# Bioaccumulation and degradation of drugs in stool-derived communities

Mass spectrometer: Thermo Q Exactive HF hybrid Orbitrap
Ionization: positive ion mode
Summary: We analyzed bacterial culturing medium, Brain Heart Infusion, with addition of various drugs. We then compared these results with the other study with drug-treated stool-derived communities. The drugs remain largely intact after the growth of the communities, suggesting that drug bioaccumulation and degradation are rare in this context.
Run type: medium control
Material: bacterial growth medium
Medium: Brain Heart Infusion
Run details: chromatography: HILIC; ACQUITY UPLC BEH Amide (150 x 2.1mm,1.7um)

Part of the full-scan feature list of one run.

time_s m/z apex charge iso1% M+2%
57 90.5074 9.2e5 - - -
57 118.5255 8.6e5 - - -
57 116.5203 8.2e5 - - -
57 126.5225 6.0e5 - - -
57 128.0283 4.3e5 - - -
57 138.0304 3.7e5 - - -
57 231.0799 3.4e5 - - -
57 172.0403 1.8e6 - - -
57 240.0064 1.0e6 - - -
57 122.0692 8.5e5 - - -
57 138.5288 7.0e5 - - -
57 270.0048 5.2e5 - - -
57 152.0541 4.0e5 - - -
57 422.0645 3.8e5 - - -
57 128.5276 3.8e5 - - -
57 223.0012 3.4e5 - - -
58 302.0069 7.5e5 - - -
58 373.0152 5.8e5 - - -
58 323.0277 4.9e5 - - -
58 403.0226 4.6e5 - - -
58 329.0166 3.1e5 - - -
58 344.0287 2.3e6 - - -
58 264.9907 1.0e6 - - -
58 308.0176 6.2e5 - - -
58 282.0011 5.3e5 - - -
58 90.0375 4.7e5 - - -
58 186.0761 4.7e5 - - -
58 134.0965 2.0e6 - - -
58 443.0748 1.1e6 - - -
58 243.0546 6.6e5 - - -
58 160.0757 6.4e5 - - -
58 242.1000 5.7e5 - - -
58 132.0479 4.6e5 - - -
58 278.1598 3.7e5 - - -
58 182.1176 3.4e5 - - -
59 261.1333 7.2e5 - - -
59 615.9582 6.8e5 - - -
59 283.1153 6.6e5 - - -
59 394.0046 5.7e5 - - -
59 420.9621 4.7e5 - - -
